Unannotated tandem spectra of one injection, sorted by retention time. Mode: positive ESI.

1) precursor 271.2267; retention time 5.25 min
LARGE (above 25% of base peak): [109.1014 119.0856 121.1012 123.1169 133.1011 135.1167 147.1166 161.1324 217.1947 235.2051]

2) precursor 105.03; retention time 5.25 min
LARGE (above 25% of base peak): [105.0338]
SMALL (below 25%): [103.0544]

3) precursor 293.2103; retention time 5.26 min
LARGE (above 25% of base peak): [149.0959 151.1115 163.1115 179.1428 247.2057 275.2006 293.2097]
SMALL (below 25%): [107.0858 119.0857 125.0961]

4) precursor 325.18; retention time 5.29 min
LARGE (above 25% of base peak): [138.9789 156.9895]
SMALL (below 25%): [213.0520]

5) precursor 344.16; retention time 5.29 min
LARGE (above 25% of base peak): [284.2942]
SMALL (below 25%): [105.0337 106.0371 109.1015 163.0751 164.0786 240.2676 254.2837 266.2838]

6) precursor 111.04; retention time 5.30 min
LARGE (above 25% of base peak): [111.0442 111.0807]
SMALL (below 25%): [111.0916]

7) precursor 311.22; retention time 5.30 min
LARGE (above 25% of base peak): [149.0959 247.2052 293.2105]
SMALL (below 25%): [109.1014 127.1117 135.0803 179.1427 253.0152 275.2001 283.1686]

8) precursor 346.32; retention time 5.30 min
LARGE (above 25% of base peak): [105.0337 106.0371 163.0752 164.0786 165.0809 166.0834 286.3010]
SMALL (below 25%): [107.0391 268.2910 285.2982]

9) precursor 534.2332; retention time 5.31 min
LARGE (above 25% of base peak): [105.0337 149.0596 163.0751 503.1367 504.1401]
SMALL (below 25%): [106.0371 164.0785 197.0120 227.1278 505.1414]

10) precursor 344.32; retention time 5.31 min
LARGE (above 25% of base peak): [105.0337 106.0371 163.0751 164.0785]
SMALL (below 25%): [284.2942]

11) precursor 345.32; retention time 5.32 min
LARGE (above 25% of base peak): [105.0338 106.0371 163.0751 164.0786 165.0809 285.2976]
SMALL (below 25%): [107.0395 255.2872 267.2874]

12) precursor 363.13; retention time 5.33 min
LARGE (above 25% of base peak): [105.0338 106.0371 163.0751]
SMALL (below 25%): [149.0236 164.0786 165.0807 197.0120 198.0154 215.0222]

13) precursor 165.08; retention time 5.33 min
LARGE (above 25% of base peak): [105.0338 106.0371 107.0395 165.0808]
SMALL (below 25%): [141.9781]

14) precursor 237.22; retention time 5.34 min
LARGE (above 25% of base peak): [107.0858 109.1015 121.1013 123.1169 135.1168 137.1323 149.1324 163.1478 219.2104 237.2209]

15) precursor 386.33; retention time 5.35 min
LARGE (above 25% of base peak): [278.2838 308.2943 326.3048]
SMALL (below 25%): [102.0553 280.2993 296.2943]

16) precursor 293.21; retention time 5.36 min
LARGE (above 25% of base peak): [247.2050 293.2086]
SMALL (below 25%): [107.0857 125.0597 135.0803 141.1269 149.0958 151.1115 193.1590 275.2001]

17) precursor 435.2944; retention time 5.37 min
LARGE (above 25% of base peak): [145.1221 155.0701 163.1326]
SMALL (below 25%): [101.0964 107.0705 111.0442 157.0857 173.0806 217.1068 261.1328]

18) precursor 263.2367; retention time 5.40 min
LARGE (above 25% of base peak): [109.1014 121.1012 123.1169 133.1011 147.1168 161.1324 245.2259 263.2366]
SMALL (below 25%): [149.1324 175.1478]

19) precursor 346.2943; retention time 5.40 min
LARGE (above 25% of base peak): [265.2522 282.2787 292.2628 300.2892]
SMALL (below 25%): [109.1014 121.1013 135.1167 264.2690 270.2788 310.2733]

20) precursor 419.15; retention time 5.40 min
LARGE (above 25% of base peak): [149.0596 253.0855]
SMALL (below 25%): [105.0338 209.0595]

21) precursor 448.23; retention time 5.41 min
LARGE (above 25% of base peak): [105.0337 149.0596 163.0751]

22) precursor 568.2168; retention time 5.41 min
LARGE (above 25% of base peak): [149.0596]
SMALL (below 25%): [105.0337 193.0857]

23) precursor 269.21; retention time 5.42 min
LARGE (above 25% of base peak): [107.0858 109.1013 121.1013 135.1167 149.1324 205.1946 215.1788]
SMALL (below 25%): [123.1169 163.1483 233.1897]

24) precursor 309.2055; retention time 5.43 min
LARGE (above 25% of base peak): [151.1116 165.0908 179.1065 193.1220 245.1895 263.2001 291.1950]
SMALL (below 25%): [107.0857 109.1013 147.1167]

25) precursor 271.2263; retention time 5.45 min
LARGE (above 25% of base peak): [109.1014 113.0962 123.1169 127.1117 133.1012 147.1169 217.1949]
SMALL (below 25%): [111.1170 137.1324 161.1320]

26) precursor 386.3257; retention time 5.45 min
LARGE (above 25% of base peak): [278.2838 308.2941]
SMALL (below 25%): [102.0554 105.0338 149.0598 150.0629 163.0755 326.3058]

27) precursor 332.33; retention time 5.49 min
LARGE (above 25% of base peak): [240.2682 332.3306]
SMALL (below 25%): [105.0338 149.0596 251.0197]

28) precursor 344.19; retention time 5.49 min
LARGE (above 25% of base peak): [105.0338 106.0371 163.0751 164.0785]

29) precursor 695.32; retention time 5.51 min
LARGE (above 25% of base peak): [105.0338 163.0751 335.1662 353.1767]
SMALL (below 25%): [253.0151 293.0465 311.0570 333.1501 397.0735 677.3130]

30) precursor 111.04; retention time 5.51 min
LARGE (above 25% of base peak): [111.0443 111.0806 111.0921]
SMALL (below 25%): [111.1173]

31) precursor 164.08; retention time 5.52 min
LARGE (above 25% of base peak): [105.0337 106.0371 164.0786]

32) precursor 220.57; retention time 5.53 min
LARGE (above 25% of base peak): [105.0338 197.0119]
SMALL (below 25%): [163.0751 179.0013 215.0222]

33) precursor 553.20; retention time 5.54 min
LARGE (above 25% of base peak): [333.0937 431.1668 553.2036]
SMALL (below 25%): [233.0778]

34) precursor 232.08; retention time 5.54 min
LARGE (above 25% of base peak): [105.0338 197.0119]
SMALL (below 25%): [163.0750 179.0012 215.0223]

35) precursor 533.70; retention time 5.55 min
LARGE (above 25% of base peak): [105.0337 163.0751 381.1007 503.1373 504.1386]
SMALL (below 25%): [106.0371 133.0860 164.0785 382.1046 399.1118]

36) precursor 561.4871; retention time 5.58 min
LARGE (above 25% of base peak): [109.1014 123.1168 293.2470 307.2627 321.2783 405.3719 419.3878 543.4760 561.4865]
SMALL (below 25%): [133.0858]

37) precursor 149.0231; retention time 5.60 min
LARGE (above 25% of base peak): [149.0232]
SMALL (below 25%): [105.0337 111.0441 121.0285]

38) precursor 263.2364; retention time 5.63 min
LARGE (above 25% of base peak): [109.1014 121.1013 123.1169 133.1012 147.1166 161.1322 245.2259 263.2365]
SMALL (below 25%): [119.0856 149.1324]

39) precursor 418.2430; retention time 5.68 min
LARGE (above 25% of base peak): [141.0180 159.0285 169.0128 187.0234 215.0182]
SMALL (below 25%): [123.0076 225.0753 243.0859 271.0806]

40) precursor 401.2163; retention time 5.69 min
LARGE (above 25% of base peak): [141.0180 159.0286 169.0129 187.0234]
SMALL (below 25%): [123.0076 197.0805 215.0182 225.0755]

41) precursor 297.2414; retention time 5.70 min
LARGE (above 25% of base peak): [109.1014 121.1012 123.1169 279.2313 297.2399]
SMALL (below 25%): [107.0857 125.0959 135.1166 147.1166 169.1220]

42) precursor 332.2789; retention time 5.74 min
LARGE (above 25% of base peak): [109.1014 133.1011 149.0595]
SMALL (below 25%): [107.0857 111.0806 111.1170 119.0856 121.1012 135.1168 245.2260]

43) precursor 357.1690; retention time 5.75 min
LARGE (above 25% of base peak): [105.0337 119.0492 163.0751 177.0908]
SMALL (below 25%): [149.0592 191.1066]

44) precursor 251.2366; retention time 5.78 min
LARGE (above 25% of base peak): [109.1014 169.1584 251.2365]
SMALL (below 25%): [107.0858 121.1013 123.1170 135.1166 141.1272 151.1480 233.2257]

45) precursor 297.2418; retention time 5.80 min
LARGE (above 25% of base peak): [135.1167 153.1272 183.1377]
SMALL (below 25%): [107.0857 109.1014 121.1013 169.1584 233.2258 251.2364 279.2311]

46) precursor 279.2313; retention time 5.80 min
LARGE (above 25% of base peak): [107.0858 109.1014 121.1013 135.1168 153.1272 279.2313]
SMALL (below 25%): [123.1169 149.1324 183.1381 261.2204]

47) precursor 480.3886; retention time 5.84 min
LARGE (above 25% of base peak): [133.0859]
SMALL (below 25%): [111.1170 177.1119 195.1222 283.1746]

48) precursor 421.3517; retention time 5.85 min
LARGE (above 25% of base peak): [133.0858]
SMALL (below 25%): [111.1170 151.0963 163.0513 177.1119 195.1224 239.1481]

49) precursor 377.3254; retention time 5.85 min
LARGE (above 25% of base peak): [133.0859 195.1226]
SMALL (below 25%): [107.0705 111.1170 151.0965 177.1121 354.2022]

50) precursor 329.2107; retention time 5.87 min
LARGE (above 25% of base peak): [187.1115]
SMALL (below 25%): [199.1114 213.1270 227.1427 269.1894 329.2106]

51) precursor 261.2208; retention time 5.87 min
LARGE (above 25% of base peak): [243.2102 261.2209]
SMALL (below 25%): [107.0858 109.1015 121.1012 135.1168 147.1166 149.1323 161.1325 163.1117]

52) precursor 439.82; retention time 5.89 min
LARGE (above 25% of base peak): [133.0858]
SMALL (below 25%): [102.0678 124.0807 131.0700 134.0891 177.1118 239.1484 240.1523]

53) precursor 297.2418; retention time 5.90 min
LARGE (above 25% of base peak): [107.0858 109.1014 121.1012 135.1168 149.1324 167.1429 233.2260]
SMALL (below 25%): [137.1320 243.2104 261.2211]

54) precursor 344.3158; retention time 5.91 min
LARGE (above 25% of base peak): [266.2837 284.2942 308.2941 326.3047]
SMALL (below 25%): [102.0552 109.1014 123.1169 254.2836]

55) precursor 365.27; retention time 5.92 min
LARGE (above 25% of base peak): [133.0859]
SMALL (below 25%): [102.0678 124.0808 177.1118]

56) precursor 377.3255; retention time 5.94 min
LARGE (above 25% of base peak): [133.0857 195.1224]
SMALL (below 25%): [107.0705 111.1169 151.0962 177.1115]

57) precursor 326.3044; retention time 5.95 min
LARGE (above 25% of base peak): [266.2837 284.2941 308.2941 326.3047]
SMALL (below 25%): [102.0553 109.1013 111.1170 123.1168 254.2829]

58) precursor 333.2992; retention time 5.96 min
LARGE (above 25% of base peak): [133.0858 151.0963]
SMALL (below 25%): [107.0704]

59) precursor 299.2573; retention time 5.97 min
LARGE (above 25% of base peak): [109.1014 111.1169 113.0962 121.1012 123.1167 127.1118 133.1011 135.1164 161.1323 245.2264]

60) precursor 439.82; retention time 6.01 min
LARGE (above 25% of base peak): [133.0858]
SMALL (below 25%): [102.0678 134.0891 151.0963 177.1118 178.1152 239.1485 240.1518]

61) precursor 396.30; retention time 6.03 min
LARGE (above 25% of base peak): [133.0858]
SMALL (below 25%): [102.0678 124.0807 134.0889 135.0908 177.1120 195.1224 196.1260 197.1269]

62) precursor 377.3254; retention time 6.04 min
LARGE (above 25% of base peak): [133.0858 195.1224]
SMALL (below 25%): [107.0705 111.1173 151.0963 177.1117]

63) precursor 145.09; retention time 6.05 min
LARGE (above 25% of base peak): [103.9559 121.9661 122.0193]

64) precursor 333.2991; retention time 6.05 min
LARGE (above 25% of base peak): [133.0857 151.0963]
SMALL (below 25%): [107.0704]

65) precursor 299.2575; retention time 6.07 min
LARGE (above 25% of base peak): [109.1014 111.1170 123.1169 133.1011 137.1323 155.1428 245.2259]
SMALL (below 25%): [121.1013 147.1166 161.1324]

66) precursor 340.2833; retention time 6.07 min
LARGE (above 25% of base peak): [280.2627 298.2734 340.2835]
SMALL (below 25%): [109.1014 133.1009 142.1588 147.1166 245.2260 263.2363 322.2737]

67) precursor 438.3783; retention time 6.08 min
LARGE (above 25% of base peak): [133.0858]
SMALL (below 25%): [151.0962 177.1119 195.1224 239.1485]

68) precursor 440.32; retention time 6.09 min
LARGE (above 25% of base peak): [133.0858 180.9893]
SMALL (below 25%): [102.0678 134.0891 135.0901 152.9948 162.9788 177.1118 237.0515 241.1534]

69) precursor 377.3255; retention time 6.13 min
LARGE (above 25% of base peak): [133.0858 195.1223]
SMALL (below 25%): [107.0704 151.0964 177.1117]

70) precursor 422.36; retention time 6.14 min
LARGE (above 25% of base peak): [133.0858 134.0891]
SMALL (below 25%): [151.0962 177.1119 178.1153 180.9890 195.1231 239.1490]

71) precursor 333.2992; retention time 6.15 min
LARGE (above 25% of base peak): [133.0857 151.0962]
SMALL (below 25%): [107.0706]

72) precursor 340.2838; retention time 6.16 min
LARGE (above 25% of base peak): [280.2630 298.2734 340.2835]
SMALL (below 25%): [109.1014 142.1589 147.1165 172.1332 245.2261 263.2367 322.2727]

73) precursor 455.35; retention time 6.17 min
LARGE (above 25% of base peak): [189.1635 207.1740 229.1583 233.1532 247.1688 437.3406 455.3515]
SMALL (below 25%): [133.0859 215.1428 231.1740]

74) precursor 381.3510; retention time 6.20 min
LARGE (above 25% of base peak): [109.1014 133.1012 145.1010 147.1166 159.1167 173.1323 381.3509]
SMALL (below 25%): [105.0701 107.0858 131.0856]

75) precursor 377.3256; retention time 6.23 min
LARGE (above 25% of base peak): [133.0859 195.1224]
SMALL (below 25%): [107.0705 151.0962 177.1118]

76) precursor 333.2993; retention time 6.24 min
LARGE (above 25% of base peak): [133.0858 151.0963]
SMALL (below 25%): [107.0705]

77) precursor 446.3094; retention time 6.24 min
LARGE (above 25% of base peak): [179.0700 207.0650 225.0754]
SMALL (below 25%): [125.0598 197.0807 281.1378]

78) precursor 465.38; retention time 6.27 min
LARGE (above 25% of base peak): [133.0858]
SMALL (below 25%): [177.1118]

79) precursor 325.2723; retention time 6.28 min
LARGE (above 25% of base peak): [109.1013 121.1012 123.1169 135.1167 137.1323 307.2626 325.2708]
SMALL (below 25%): [107.0858 133.1009 149.1324]

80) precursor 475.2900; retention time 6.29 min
LARGE (above 25% of base peak): [141.0179 159.0285 169.0128 187.0234]
SMALL (below 25%): [123.0076 215.0182 225.0753 243.0857]

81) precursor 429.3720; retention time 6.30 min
LARGE (above 25% of base peak): [109.1013 135.1167 145.1009 147.1165 157.1010 159.1167 253.1945 383.3667 393.3513 411.3629]

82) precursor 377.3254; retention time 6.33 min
LARGE (above 25% of base peak): [133.0858 195.1225]
SMALL (below 25%): [107.0705 151.0963 177.1119]

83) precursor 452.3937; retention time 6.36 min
LARGE (above 25% of base peak): [133.0858]
SMALL (below 25%): [103.0392 151.0960 177.1121 195.1219 239.1484]

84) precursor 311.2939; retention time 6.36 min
LARGE (above 25% of base peak): [107.0858 109.1014 121.1013 125.0961 135.1167 139.1116 149.1323 163.1479 177.1637 275.2733]

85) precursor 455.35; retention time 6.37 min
LARGE (above 25% of base peak): [109.1014 121.1014 123.1170 133.0858 245.2261 325.2883 437.3405 455.3502]
SMALL (below 25%): [175.0961 191.1795]

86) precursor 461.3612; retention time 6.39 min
LARGE (above 25% of base peak): [153.0908]
SMALL (below 25%): [107.0857 109.0649 109.1014 135.1166 179.1064 275.2727 415.3564 425.3424 443.3519]

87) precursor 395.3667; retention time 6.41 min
LARGE (above 25% of base peak): [105.0701 109.1013 131.0854 133.1011 145.1010 147.1166 159.1166 173.1322 395.3665]
SMALL (below 25%): [107.0857]

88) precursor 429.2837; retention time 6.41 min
LARGE (above 25% of base peak): [151.0752 179.0700 197.0806 225.0754]
SMALL (below 25%): [107.0858 125.0961 207.0648 253.1427]

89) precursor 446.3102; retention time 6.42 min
LARGE (above 25% of base peak): [179.0700 197.0806 225.0754]
SMALL (below 25%): [125.0961 151.0751 207.0649 243.0864 253.1431]

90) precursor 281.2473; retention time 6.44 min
LARGE (above 25% of base peak): [253.2522]
SMALL (below 25%): [107.0857 109.1014 111.1171 119.0857 123.1169 133.1010 137.1324 147.1168 245.2266]

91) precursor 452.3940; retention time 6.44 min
LARGE (above 25% of base peak): [133.0858]
SMALL (below 25%): [151.0960 177.1119 195.1227 239.1484]

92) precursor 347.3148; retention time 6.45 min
LARGE (above 25% of base peak): [133.0859 151.0963]
SMALL (below 25%): [107.0703]

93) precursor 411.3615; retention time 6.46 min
LARGE (above 25% of base peak): [393.3510 411.3608]
SMALL (below 25%): [109.1014 157.1010 159.1166 175.1115 197.1322 211.1477 225.1636 253.1946]

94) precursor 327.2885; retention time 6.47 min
LARGE (above 25% of base peak): [107.0859 109.1014 111.1171 121.1012 123.1169 135.1166 137.1323 291.2675]
SMALL (below 25%): [149.1319 263.2728]

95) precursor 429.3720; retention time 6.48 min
LARGE (above 25% of base peak): [157.1010 159.1165 393.3509 411.3622 429.3757]
SMALL (below 25%): [109.1013 175.1115 185.1322 225.0754 253.1946]

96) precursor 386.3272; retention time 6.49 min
LARGE (above 25% of base peak): [266.2838 284.2940 308.2941 326.3046]
SMALL (below 25%): [102.0551 109.1013 123.1168 254.2842 368.3149]

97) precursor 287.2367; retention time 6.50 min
LARGE (above 25% of base peak): [163.1115 287.2363]
SMALL (below 25%): [107.0855 109.1015 121.1010 135.1168 137.0958 199.1478 231.1747 269.2261]

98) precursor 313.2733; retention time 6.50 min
LARGE (above 25% of base peak): [109.1013 313.2736]
SMALL (below 25%): [103.0756 111.1171 121.1013 123.1170 137.1324 169.1225 239.2371 257.2473]

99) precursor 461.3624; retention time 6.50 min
LARGE (above 25% of base peak): [109.1013 145.1008 153.0908 199.1478 239.1789 285.1848 379.3353 397.3466 425.3416 443.3538]

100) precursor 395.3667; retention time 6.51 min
LARGE (above 25% of base peak): [105.0701 107.0858 109.1014 133.1010 145.1010 147.1166 159.1166 173.1321 395.3666]
SMALL (below 25%): [161.1323]

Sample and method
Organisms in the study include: Homo sapiens, Felis catus
Acquired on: qExactive
Preparation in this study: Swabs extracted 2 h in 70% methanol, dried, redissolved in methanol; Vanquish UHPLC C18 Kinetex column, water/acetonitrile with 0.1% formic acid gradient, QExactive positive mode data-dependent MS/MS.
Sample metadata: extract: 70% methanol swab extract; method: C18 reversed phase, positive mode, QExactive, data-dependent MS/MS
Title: Fermentation Festival Samples GNPS
Keywords: Fermentation
MassIVE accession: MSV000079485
